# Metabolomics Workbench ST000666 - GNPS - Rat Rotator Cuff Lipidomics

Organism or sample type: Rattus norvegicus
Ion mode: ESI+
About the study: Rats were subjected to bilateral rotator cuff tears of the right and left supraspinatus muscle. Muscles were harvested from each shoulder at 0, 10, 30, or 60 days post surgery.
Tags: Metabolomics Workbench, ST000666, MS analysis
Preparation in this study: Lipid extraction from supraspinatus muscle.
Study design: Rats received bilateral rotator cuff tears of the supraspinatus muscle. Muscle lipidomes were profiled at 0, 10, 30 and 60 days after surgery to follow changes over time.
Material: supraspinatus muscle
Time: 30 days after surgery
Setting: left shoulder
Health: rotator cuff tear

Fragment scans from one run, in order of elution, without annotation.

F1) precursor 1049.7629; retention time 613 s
963.8066   100 / 954.7576   52 / 195.0362   41 / 1049.7664   22 / 963.7013   7 / 878.7332   7.

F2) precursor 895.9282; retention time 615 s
589.5182   100 / 587.5016   59 / 601.5174   55 / 599.5016   35 / 886.7814   30 / 869.7567   12 / 615.5383   4.

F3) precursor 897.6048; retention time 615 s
552.5049   100 / 551.5020   75 / 624.5048   63 / 623.5017   31 / 880.7447   26 / 589.5200   10 / 311.2370   10 / 895.7394   8 / 313.2738   6 / 599.5029   6 / 587.4996   6 / 601.5159   6 / 312.2404   6 / 894.9277   5 / 293.2268   5 / 886.7845   5 / 576.5042   4.

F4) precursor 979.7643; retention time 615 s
979.7656   100 / 577.5180   27 / 649.5173   10 / 623.5026   10 / 922.7845   4 / 601.5171   2 / 575.5007   2 / 905.7606   2.

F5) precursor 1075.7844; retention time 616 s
980.7710   100 / 195.0362   14 / 979.7689   11 / 1075.7861   10.

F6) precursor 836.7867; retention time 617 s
549.4868   100 / 577.5181   45 / 551.5027   41 / 523.4720   40.

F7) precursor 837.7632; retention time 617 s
837.7540   100 / 549.4865   81 / 577.5149   38 / 551.4994   27 / 523.4716   22 / 563.4970   13 / 59.0634   9 / 576.5051   6 / 539.4974   6 / 562.4832   5 / 579.5230   5 / 538.4872   5 / 537.4770   4 / 578.5175   4 / 581.5131   3.

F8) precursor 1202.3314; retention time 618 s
998.8094   100 / 1202.3311   77 / 936.7958   61 / 653.5462   21 / 355.0690   8 / 651.5283   8 / 429.0875   8 / 854.7231   7 / 503.1128   7 / 697.5187   7 / 981.7845   6 / 998.6726   6 / 615.5344   5 / 591.5320   5 / 919.7723   5 / 1185.3159   4.

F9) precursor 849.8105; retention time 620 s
575.5003   100 / 576.5038   82 / 551.5006   74 / 552.5030   70 / 550.4896   25 / 578.5190   25 / 577.5166   22 / 549.4868   19 / 604.5373   12 / 263.2376   8 / 832.7458   7 / 548.4746   7 / 603.5344   6 / 239.2376   5 / 547.4715   5 / 313.2742   5 / 847.0844   4.

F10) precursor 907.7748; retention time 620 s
907.7672   100 / 577.5190   31 / 625.5167   12 / 898.7865   11 / 599.5021   8 / 601.5173   4 / 881.7596   3 / 603.5305   3 / 313.2742   2 / 339.2898   2 / 287.2363   2 / 551.5022   2 / 269.2257   1 / 627.5303   1.

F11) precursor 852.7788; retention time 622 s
575.5013   100 / 852.7779   99 / 578.5120   23 / 831.7414   22 / 579.5114   19 / 577.5056   17 / 554.5089   11 / 551.4971   9 / 553.5062   8 / 555.5115   7 / 576.5095   7 / 552.5007   7.

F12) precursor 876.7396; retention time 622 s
577.5081   100 / 602.5193   93 / 576.5043   90 / 603.5226   88 / 578.5186   84 / 579.5224   78 / 575.5004   43 / 601.5178   35 / 859.7652   32 / 605.5391   11 / 604.5372   11 / 854.7287   9 / 574.4906   6 / 841.7531   6 / 874.0186   5 / 263.2369   4 / 853.7263   4.

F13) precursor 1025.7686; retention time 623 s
955.7675   100 / 941.8232   22 / 906.7598   16 / 991.7429   9 / 991.8401   8 / 195.0350   8.

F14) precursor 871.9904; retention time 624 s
563.5020   100 / 589.5180   71 / 862.7841   55 / 575.5024   52 / 603.5345   41 / 565.5170   40 / 577.5161   34 / 591.5331   11 / 561.4881   5.

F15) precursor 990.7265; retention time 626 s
917.7557   100 / 905.7542   89 / 990.7292   40.

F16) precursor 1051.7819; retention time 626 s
905.7528   100 / 195.0358   55 / 917.7557   44 / 990.7315   43 / 1051.7799   32.

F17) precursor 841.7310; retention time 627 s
836.7684   100 / 563.5019   97 / 841.7247   74 / 577.5168   58 / 537.4852   54 / 551.4995   23 / 565.5164   14 / 549.4883   14 / 591.5374   5 / 535.4672   5.

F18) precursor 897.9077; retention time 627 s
589.5170   100 / 591.5328   76 / 601.5182   72 / 603.5323   28 / 615.5325   18 / 575.5021   17 / 888.8010   7 / 587.4991   6 / 871.7802   4 / 617.5459   4.

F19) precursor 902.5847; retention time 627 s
604.5360   100 / 603.5268   88 / 605.5396   80 / 602.5207   72 / 601.5121   68 / 885.7794   60 / 600.5053   52 / 599.5017   18 / 628.5364   13 / 884.7759   12 / 629.5394   12 / 897.7786   9 / 606.5513   9 / 607.5544   7 / 867.7693   6 / 578.5198   6 / 899.9455   6 / 552.5046   6 / 589.5189   5 / 577.5134   4 / 591.5366   4.

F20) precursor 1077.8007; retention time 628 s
981.7830   100 / 195.0361   13 / 1077.7968   11 / 943.7895   10.

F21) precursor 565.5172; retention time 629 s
371.0532   100 / 565.5165   93 / 195.0353   35 / 329.0064   16 / 310.9939   6.

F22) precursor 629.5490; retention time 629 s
565.5181   100 / 371.0537   98 / 629.5461   81 / 195.0359   29 / 329.0081   19 / 310.9959   6 / 268.9529   4.

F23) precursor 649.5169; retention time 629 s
629.5486   100 / 649.5175   71 / 565.5188   50 / 371.0546   37 / 195.0362   9 / 329.0077   7 / 264.2703   4.

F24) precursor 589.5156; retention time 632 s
561.5218   100 / 587.5399   93 / 589.5184   68 / 395.0683   13 / 201.0464   7 / 561.3901   4.

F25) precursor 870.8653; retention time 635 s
859.7736   100 / 855.7387   51 / 603.5336   25 / 579.5349   24 / 870.8597   22 / 577.5162   21 / 575.5005   16 / 841.7628   6 / 561.5245   5 / 858.7512   5 / 614.6177   4.

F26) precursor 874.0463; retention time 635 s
859.7703   100 / 870.7632   96 / 855.7398   57 / 870.8605   41 / 579.5311   21 / 603.5325   20 / 575.5018   18 / 577.5156   14 / 264.2693   12 / 856.7427   9 / 576.5048   9 / 614.6216   8 / 599.5060   8 / 841.7714   8 / 600.4963   7 / 858.7964   6 / 573.4866   5 / 601.5148   5 / 587.5319   4 / 858.7412   4.

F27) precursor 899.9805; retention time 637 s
591.5328   100 / 565.5165   85 / 577.5172   83 / 864.8013   36 / 563.5016   24 / 605.5495   17 / 551.5070   7 / 579.5337   6 / 602.5192   5.

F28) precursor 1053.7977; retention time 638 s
943.8426   100 / 1053.7854   13 / 195.0352   11.

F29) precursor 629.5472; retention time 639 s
605.5475   100 / 629.5489   66 / 601.5177   10.

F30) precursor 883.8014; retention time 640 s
631.5641   100 / 629.5503   47 / 605.5456   36 / 626.5225   21 / 625.5184   9 / 600.5060   6 / 601.5172   5.

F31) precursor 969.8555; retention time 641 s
969.8589   100 / 954.8483   18 / 655.5659   11 / 657.5799   10 / 937.8216   8 / 653.5457   7 / 605.5499   6 / 59.0642   6 / 599.5035   4 / 681.5821   3 / 603.5347   3 / 627.5358   3 / 577.5188   2 / 601.5193   2 / 629.5511   2 / 631.5665   2 / 608.5682   2 / 609.5735   1 / 966.7903   1 / 884.7770   1 / 919.8123   1 / 607.5575   1 / 659.6002   1.

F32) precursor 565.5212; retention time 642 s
371.0537   100 / 383.3676   43 / 195.0354   26 / 329.0076   12 / 310.9983   6 / 383.3356   5 / 353.0396   5.

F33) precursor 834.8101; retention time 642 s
561.5237   100 / 537.5238   84 / 563.5391   25 / 591.5363   25 / 575.5020   22 / 817.7661   17 / 611.5402   16 / 535.5070   10 / 589.5546   8 / 549.4868   6.

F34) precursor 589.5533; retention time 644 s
589.5526   100 / 587.5403   88 / 561.5236   29 / 369.3518   9 / 395.0712   4.

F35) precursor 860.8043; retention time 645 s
860.7991   100 / 587.5380   66 / 563.5383   66 / 843.7794   54 / 561.5215   33 / 589.5515   30 / 575.5009   15 / 369.3531   9 / 601.5190   7 / 619.5661   6.

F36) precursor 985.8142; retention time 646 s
985.8099   100 / 980.8658   66 / 959.7999   33 / 963.8340   9 / 605.5504   7 / 679.5640   6 / 659.5974   6 / 631.5671   5 / 681.5807   5 / 633.5818   5 / 603.5330   5 / 653.5497   4 / 683.5956   4 / 921.8401   3.

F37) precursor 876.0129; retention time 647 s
579.5325   100 / 576.5033   15 / 602.5174   12 / 578.5201   11 / 575.5048   7 / 601.5209   5 / 577.5192   5.

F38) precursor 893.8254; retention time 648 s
893.8253   100 / 594.5521   12 / 578.5212   11 / 620.5681   10 / 593.5485   7 / 606.5519   6 / 592.5369   6 / 577.5182   6 / 619.5634   5 / 875.7867   4 / 605.5493   4 / 591.5320   3 / 565.5535   2 / 579.5343   1 / 609.5400   1 / 602.5218   1 / 576.5072   1 / 603.5331   1 / 891.0012   1 / 566.5214   1 / 611.5588   1 / 876.8106   1.

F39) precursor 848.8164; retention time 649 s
603.5346   100 / 575.5024   29 / 551.5002   12.

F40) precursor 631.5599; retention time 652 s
563.5402   100 / 629.5505   47 / 631.5640   43 / 537.5230   6.
